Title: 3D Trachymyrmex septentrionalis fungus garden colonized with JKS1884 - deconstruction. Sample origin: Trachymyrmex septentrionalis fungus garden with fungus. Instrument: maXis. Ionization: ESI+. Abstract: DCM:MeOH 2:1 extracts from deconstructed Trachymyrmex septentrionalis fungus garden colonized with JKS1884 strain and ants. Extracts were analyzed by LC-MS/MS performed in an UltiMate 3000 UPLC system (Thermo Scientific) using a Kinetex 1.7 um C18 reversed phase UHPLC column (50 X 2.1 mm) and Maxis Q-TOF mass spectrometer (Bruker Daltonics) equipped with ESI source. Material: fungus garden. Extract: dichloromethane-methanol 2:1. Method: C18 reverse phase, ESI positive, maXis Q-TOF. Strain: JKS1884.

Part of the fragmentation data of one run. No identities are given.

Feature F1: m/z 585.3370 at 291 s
mz	int
99.0458	9
102.0930	6
123.1198	6
159.0635	12
202.1095	6
216.1227	100
217.1243	6
324.2187	8
371.2212	7
558.0228	11

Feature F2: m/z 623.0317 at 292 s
mz	int
269.9350	5
289.9437	6
331.9535	10
351.9594	9
353.9557	5
393.9694	23
395.9673	4
413.9759	12
415.9718	13
455.9870	21
457.9824	7
475.9931	24
477.9895	38
478.9874	5
540.0060	100
541.0093	10
558.0165	33
623.0318	99

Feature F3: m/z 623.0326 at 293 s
mz	int
269.9372	6
287.9453	5
289.9425	7
290.9270	5
329.9564	5
331.9535	12
351.9593	10
353.9543	6
373.9600	5
391.9722	4
393.9680	25
395.9644	5
413.9762	15
415.9704	16
455.9853	22
457.9841	8
475.9905	26
477.9867	43
478.9885	5
540.0026	100
541.0034	14
558.0138	38
559.0177	5
623.0277	95

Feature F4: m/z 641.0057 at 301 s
mz	int
119.0860	6
123.9954	7
196.0966	9
233.1451	6
235.0935	7
291.0811	8
304.2315	7
333.0935	6
383.1507	7
393.9783	8
435.9815	6
443.2342	7
460.4143	6
473.2489	8
518.0049	8
540.0098	15
545.3748	6
582.0273	19
599.5349	6
600.9637	6
602.0244	100
603.0302	11
604.0186	7
617.8461	6
621.1596	7
641.0062	12

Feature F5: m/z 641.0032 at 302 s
mz	int
116.0713	8
176.0780	8
177.1153	9
183.1600	8
193.0408	8
217.0831	8
231.1139	8
252.2274	15
261.0583	10
279.2266	8
280.1606	13
284.1917	10
321.1733	9
339.2421	10
341.1276	8
352.1277	10
442.0714	9
517.9998	11
540.0047	11
548.2935	9
564.1334	8
596.2706	10
597.2684	9
601.9601	9
602.0280	100
603.0353	21
604.0137	8
637.9815	10

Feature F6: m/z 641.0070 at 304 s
mz	int
169.0676	15
177.0523	13
181.0825	14
202.0221	12
203.0968	11
245.1138	17
269.1985	13
281.0154	12
282.2717	11
291.1505	13
333.2025	36
340.2736	11
367.1837	19
368.1129	11
371.1669	11
385.1889	18
392.9781	12
400.6589	13
467.2203	13
521.9990	12
540.0034	15
562.0192	19
575.7999	13
582.0320	13
602.0216	100
603.0245	36
622.0463	12
641.0039	19

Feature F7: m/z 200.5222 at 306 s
mz	int
97.0617	6
107.0365	6
107.0508	8
110.0509	6
117.0743	22
118.0561	6
119.0877	7
128.0573	6
131.0480	12
133.0677	8
137.9745	6
141.1408	6
143.0853	10
144.0579	22
145.0654	82
146.0663	13
155.0652	9
155.0844	6
158.0732	25
161.0833	7
170.1105	5
171.1271	28
173.0598	7
173.0949	100
174.0843	6
174.1076	6
183.0931	6
189.1201	9

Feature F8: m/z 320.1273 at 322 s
mz	int
103.0076	6
121.0292	58
139.0297	5
149.0610	100
150.0737	5
167.0752	5
202.1092	7
225.0200	8
241.0420	5
259.0489	52
261.0713	4
269.0394	8
277.0652	5
287.0831	10
293.1091	6
300.3032	4
315.1084	22
316.1127	8

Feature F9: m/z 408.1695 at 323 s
mz	int
121.0297	26
149.0602	100
150.0634	13
167.0688	7
195.1014	9
217.0844	16
241.0410	6
259.0490	47
260.0528	6
269.0688	5
287.0795	17
297.0994	8
315.1103	44
316.1153	5

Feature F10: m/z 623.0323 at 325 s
mz	int
269.9362	5
287.9486	5
289.9442	8
290.9255	4
291.9409	6
329.9576	5
331.9542	13
333.9505	4
351.9610	11
353.9538	4
373.9671	5
391.9723	4
393.9706	23
395.9673	5
413.9775	17
415.9726	17
455.9869	21
457.9843	8
475.9944	23
477.9882	43
478.9852	5
540.0064	100
541.0105	11
558.0174	36
559.0177	4
623.0336	92

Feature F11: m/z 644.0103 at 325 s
mz	int
331.1871	100
332.1935	10
333.2054	6
335.2172	45
337.2236	6
581.9865	4
602.0306	7

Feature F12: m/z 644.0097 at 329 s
mz	int
137.0705	5
173.1279	5
203.0529	5
207.0568	7
230.1468	5
242.0262	5
247.0940	6
264.2691	5
282.2808	6
290.0075	5
300.2913	5
305.0031	7
310.1926	5
318.2923	11
319.2998	21
331.1837	8
332.1795	13
333.1962	6
335.1646	6
335.2160	100
336.2188	8
337.2243	12
341.1569	5
356.1724	5
517.1770	5
541.3460	5
602.0187	13
641.2653	6

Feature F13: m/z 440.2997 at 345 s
mz	int
112.0430	10
120.0895	4
122.0254	10
140.0346	100
261.2190	6
397.2206	9
422.2990	7
437.1949	4
438.1942	5
440.2936	5

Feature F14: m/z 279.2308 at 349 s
mz	int
95.0828	8
104.1093	28
107.0883	7
119.0891	6
121.1030	9
125.0006	18
131.0027	8
131.0847	10
136.9333	9
145.1037	10
149.0094	11
154.9445	8
167.0238	7
174.9445	6
180.9568	7
181.0242	6
184.0736	100
186.0774	6
190.9618	15
192.9558	17
198.9718	18
210.9737	6
216.9799	25
218.0718	7
228.9710	19
236.9765	6
240.1355	6
258.0432	12

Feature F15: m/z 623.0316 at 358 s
mz	int
269.9362	5
287.9466	4
289.9416	7
290.9274	5
291.9364	5
331.9518	13
333.9461	4
351.9584	9
353.9546	5
393.9684	25
395.9645	4
413.9760	16
415.9713	16
455.9863	20
457.9807	8
475.9922	26
477.9882	40
540.0054	100
541.0067	13
558.0158	32
559.0187	5
623.0311	97

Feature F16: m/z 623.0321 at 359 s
mz	int
269.9370	5
287.9457	4
289.9425	6
331.9537	10
333.9468	4
351.9586	6
353.9542	7
373.9633	5
393.9697	21
413.9747	13
415.9699	13
455.9863	18
457.9815	6
475.9931	22
477.9883	41
478.9884	6
540.0046	98
541.0095	11
558.0159	33
623.0308	100

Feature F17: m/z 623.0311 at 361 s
mz	int
287.9454	5
289.9427	5
331.9526	10
351.9581	9
353.9559	4
373.9619	6
393.9693	21
413.9745	15
415.9709	15
455.9878	19
457.9810	6
475.9922	21
477.9876	42
540.0053	100
541.0086	13
558.0151	32
623.0317	100

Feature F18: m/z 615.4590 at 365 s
mz	int
301.2132	24
302.2223	6
319.2229	100
320.2254	16
337.2230	5
353.1995	7

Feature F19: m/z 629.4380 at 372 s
mz	int
207.0988	9
247.1304	5
317.2083	100
318.2143	19
319.2167	4
333.1671	6
335.2217	5
339.1898	11
351.1811	20
352.1844	4
369.1946	27
370.2018	7

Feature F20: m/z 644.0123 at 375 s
mz	int
107.0881	6
109.0991	8
169.0067	6
177.1295	7
211.0947	5
215.0335	7
223.9771	7
317.2042	17
318.2265	6
327.1853	6
339.1931	7
347.2285	6
349.1479	17
349.2334	100
350.1481	10
350.2386	31
351.1872	21
351.2535	19
352.1771	9
352.2514	13
359.1939	6
367.1552	79
368.1608	15
369.1977	13
370.2031	8
529.1997	5
602.0181	11
644.0156	10

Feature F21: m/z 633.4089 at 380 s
mz	int
317.2120	11
337.1983	4
339.1900	100
340.1909	27
351.1809	10
352.1873	9
369.1925	33
370.1939	9
374.1925	4

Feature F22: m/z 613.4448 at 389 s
mz	int
317.2075	15
319.2227	100
320.2267	12

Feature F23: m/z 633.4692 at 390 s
mz	int
207.0985	20
208.0989	5
231.0891	8
317.2015	5
319.2228	100
320.2263	21
335.1909	17
337.2268	9
339.1937	5
341.2011	29
353.1940	46
354.2012	10
371.2162	8

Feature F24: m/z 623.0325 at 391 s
mz	int
269.9357	6
289.9448	7
331.9532	10
333.9472	4
351.9587	10
353.9528	4
373.9647	4
393.9705	22
413.9781	15
415.9713	13
455.9861	19
457.9834	6
475.9945	22
477.9886	38
478.9889	5
540.0056	100
541.0074	11
558.0179	31
623.0321	98

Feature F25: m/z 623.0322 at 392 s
mz	int
289.9436	7
290.9287	4
291.9388	4
331.9539	12
351.9583	7
353.9562	6
393.9702	19
395.9670	4
413.9753	16
415.9720	15
455.9871	18
457.9809	6
475.9928	19
477.9876	39
478.9862	4
540.0059	100
541.0046	11
558.0147	33
559.0139	5
623.0306	98

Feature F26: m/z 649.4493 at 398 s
mz	int
107.0861	2
129.1003	2
136.1172	2
155.0378	2
161.1000	2
164.9317	2
178.0087	3
193.1281	2
195.0993	2
207.1389	2
213.0032	2
288.1287	2
295.1888	2
298.1353	2
308.0396	2
322.2369	2
327.1683	2
339.2074	2
351.1840	2
467.3147	2
475.0292	3
475.0992	2
505.3938	2
589.3293	2
644.3162	2
647.4517	10
647.5500	2
649.4474	100

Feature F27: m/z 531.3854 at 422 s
mz	int
120.9670	4
161.1345	4
173.0930	3
175.0163	4
175.1160	5
176.0288	4
179.1150	4
180.0999	4
185.0499	4
188.1090	4
225.0903	3
229.1118	4
229.2113	5
231.1398	4
247.1272	3
251.0458	11
298.3486	3
307.1132	6
315.0342	3
329.2055	4
363.1706	18
398.1817	3
417.2425	3
419.3008	3
433.3048	18
434.3094	5
467.2127	3
531.3864	100

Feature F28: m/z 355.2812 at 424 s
mz	int
100.1151	5
296.3310	59
297.3330	12
338.3759	100
339.3793	17
355.2816	19

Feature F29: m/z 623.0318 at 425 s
mz	int
245.9373	4
287.9464	5
289.9407	7
290.9264	5
291.9377	4
329.9584	4
331.9532	12
351.9590	10
353.9557	6
373.9658	4
393.9703	24
413.9764	14
415.9740	16
455.9880	19
457.9810	6
475.9909	26
477.9896	41
478.9929	4
540.0060	100
541.0075	13
558.0166	32
559.0215	4
623.0320	95

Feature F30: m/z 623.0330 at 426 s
mz	int
269.9373	5
287.9491	4
289.9437	6
329.9600	5
331.9544	12
333.9495	5
351.9615	10
353.9549	6
373.9654	5
393.9702	22
395.9658	5
413.9789	17
415.9729	18
455.9864	22
457.9831	6
475.9932	23
477.9895	40
478.9908	6
540.0073	100
541.0120	12
558.0175	34
559.0280	4
623.0331	96

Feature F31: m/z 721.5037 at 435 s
mz	int
149.1393	4
165.0919	4
184.0730	12
185.1157	6
196.8676	4
203.0462	4
216.1828	5
245.1342	4
261.0412	5
273.0661	6
277.1855	7
289.1047	4
319.2310	5
333.2000	5
337.2352	4
466.2315	4
472.4023	5
494.2889	4
495.3472	5
525.3109	6
565.5067	5
577.5172	10
578.5202	17
600.5037	9
605.4216	5
621.4786	5
719.4134	4
721.5015	100

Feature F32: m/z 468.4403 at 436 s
mz	int
102.0940	39
110.1065	5
128.1070	5
311.2948	73
312.3000	19
328.3224	16
329.3168	7
368.3507	100
369.3535	20
370.3544	7
412.3749	6
466.3167	5
468.4392	32

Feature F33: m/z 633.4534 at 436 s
mz	int
104.0133	1
109.0994	1
190.1150	1
207.0283	1
229.0780	1
229.1545	1
233.0455	1
244.8737	1
245.1161	1
264.2743	1
277.2120	1
303.2320	1
319.2135	1
320.2201	1
335.2186	2
336.2272	1
353.2311	3
355.2211	1
360.0616	1
365.2568	1
371.1669	1
438.2406	1
545.3409	1
613.4334	1
617.5347	1
630.4415	1
631.4394	4
633.4541	100

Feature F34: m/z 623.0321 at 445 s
mz	int
287.9479	4
289.9424	7
331.9512	11
351.9614	7
353.9557	6
393.9701	20
395.9644	4
413.9750	15
415.9707	13
455.9863	21
457.9843	6
475.9927	22
477.9882	38
478.9892	5
540.0057	99
541.0069	12
558.0165	30
623.0313	100

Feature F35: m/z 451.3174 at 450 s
mz	int
98.1029	36
105.0717	28
123.1236	29
150.0686	100
178.1013	37
203.1629	27
223.1252	30
247.0797	28
253.9596	29
281.1928	37
290.1252	27
314.2010	31
325.2574	55
341.2325	28
354.1704	34
355.0685	30
379.1452	36
420.2537	28
435.2306	31
451.3235	93

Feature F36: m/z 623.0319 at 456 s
mz	int
125.9929	4
204.9745	5
269.9361	5
289.9441	7
290.9278	4
329.9604	5
331.9528	12
351.9600	9
353.9548	7
373.9638	4
393.9702	24
413.9761	17
415.9725	15
455.9879	20
457.9819	8
475.9936	27
477.9883	36
478.9875	4
540.0061	100
541.0074	12
558.0161	35
559.0207	4
623.0325	94

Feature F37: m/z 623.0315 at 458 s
mz	int
287.9483	5
289.9437	7
290.9269	5
329.9579	4
331.9541	11
351.9611	8
353.9554	5
373.9653	4
393.9698	24
395.9659	5
413.9761	15
415.9743	15
455.9875	21
457.9813	6
475.9928	22
477.9886	35
478.9841	5
540.0066	100
541.0081	11
558.0174	37
559.0166	4
623.0321	82

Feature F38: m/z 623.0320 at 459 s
mz	int
269.9348	4
287.9477	4
289.9435	6
290.9276	4
331.9530	12
333.9501	4
351.9588	8
352.9454	4
353.9552	4
393.9698	23
395.9635	5
413.9759	12
415.9713	16
455.9866	18
457.9833	7
475.9926	22
477.9898	39
478.9894	6
540.0046	100
541.0089	12
558.0139	33
620.7047	5
623.0319	93

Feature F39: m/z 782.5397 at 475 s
mz	int
184.0731	100
185.0441	7
201.0382	48
202.0453	11
203.0518	35
312.1180	9
313.1249	12
320.2544	22
321.2600	8
330.1514	7
390.2943	24
404.3131	18
422.3216	5
554.3256	11
582.3627	10
583.3757	10
612.3716	13
613.3706	7
764.5294	7
782.5359	29

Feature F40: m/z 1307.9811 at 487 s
mz	int
451.3172	100
452.3206	31
453.3255	4
469.3285	23
470.3312	6
879.6476	7

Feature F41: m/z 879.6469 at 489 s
mz	int
109.1022	5
184.0708	4
233.1927	5
283.0157	14
286.9851	5
305.9811	5
306.9707	5
373.2653	4
437.1880	6
449.3323	5
451.3177	100
452.3241	25
453.3400	9
469.3228	11

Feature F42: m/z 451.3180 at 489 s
mz	int
121.1062	20
133.1029	25
138.0898	19
139.0850	18
144.1076	21
149.1342	15
168.1060	16
169.9872	16
200.2383	72
237.1269	14
256.2988	27
284.3393	44
300.3195	24
302.2729	18
326.3862	22
337.2759	19
395.3607	16
451.3140	100

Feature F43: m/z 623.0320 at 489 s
mz	int
125.9919	4
289.9419	6
329.9560	4
331.9530	12
333.9498	5
351.9581	11
353.9563	6
393.9692	23
395.9665	4
413.9770	15
415.9721	13
455.9880	21
457.9824	8
475.9924	24
477.9896	39
540.0058	100
541.0077	13
558.0172	36
559.0200	5
620.7088	13
623.0323	91

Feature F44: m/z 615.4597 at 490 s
mz	int
147.1140	4
283.2826	7
310.3483	4
317.2113	15
318.2116	15
319.2230	15
320.2266	5
335.2166	91
336.2229	15
337.2264	10
486.3587	5
595.4331	13
596.4223	5
597.4482	9
599.4604	13
612.4379	4
613.4417	25
615.4551	100

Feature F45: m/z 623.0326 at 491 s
mz	int
287.9484	5
289.9440	6
290.9275	5
291.9363	5
331.9556	9
333.9459	4
351.9607	8
373.9615	4
393.9703	22
395.9649	4
413.9756	13
415.9732	12
455.9865	22
457.9845	6
475.9929	20
477.9901	38
478.9907	5
540.0063	100
541.0058	13
558.0157	33
620.7048	15
623.0307	95

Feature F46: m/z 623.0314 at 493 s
mz	int
269.9362	4
287.9483	4
289.9442	5
329.9576	5
331.9519	10
333.9489	5
351.9599	8
353.9556	4
373.9643	4
393.9708	21
413.9762	13
415.9719	15
455.9878	17
457.9863	7
475.9934	21
477.9894	41
478.9873	6
540.0058	95
541.0066	12
558.0159	32
559.0153	5
620.7086	10
623.0322	100

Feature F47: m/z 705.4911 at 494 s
mz	int
138.0307	15
184.0731	53
207.0977	26
211.0587	19
223.1312	21
253.1061	14
263.1215	37
322.1410	15
335.1464	29
335.2193	26
340.3969	14
373.2393	15
391.2434	21
423.2357	48
424.2413	15
435.2332	24
445.2556	20
463.2673	84
464.2707	19
475.2593	19
487.2667	100
488.2713	26
557.3384	42
559.3541	12
575.3591	68
576.3547	15
577.3701	30
617.4052	43

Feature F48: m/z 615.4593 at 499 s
mz	int
99.0839	3
123.1203	2
133.1069	5
165.1250	2
170.1047	3
177.0856	2
196.1045	3
221.1161	2
235.1289	7
236.1360	2
267.2332	3
268.2980	2
271.2115	3
300.2937	2
303.2237	3
317.2098	8
318.2091	4
319.2224	11
333.2003	7
335.2173	45
336.2182	8
340.4065	3
349.2381	2
419.3331	3
597.4496	3
613.4402	12
613.4924	4
615.4554	100

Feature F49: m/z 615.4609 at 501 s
mz	int
117.0723	7
124.0870	5
129.0751	6
181.1179	5
193.1091	5
195.0963	9
206.1214	5
209.1082	7
223.1336	5
235.1300	16
264.2740	7
275.2075	7
282.2768	5
300.2860	7
304.2705	5
315.1910	5
317.2083	12
319.2252	16
332.1915	5
333.1979	12
335.2192	96
336.2139	22
337.2821	5
339.1912	8
511.4229	5
613.3499	6
613.4422	23
615.4648	100

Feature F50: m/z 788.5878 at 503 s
mz	int
138.0948	12
184.0734	100
185.0767	13
273.2204	5
274.2239	4
274.2580	4
290.2465	7
291.2298	4
292.2631	5
300.2852	8
301.2912	5

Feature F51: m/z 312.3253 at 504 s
mz	int
166.1713	6
183.1163	8
208.1034	7
237.8751	6
293.1961	8
310.3091	42
312.3233	100
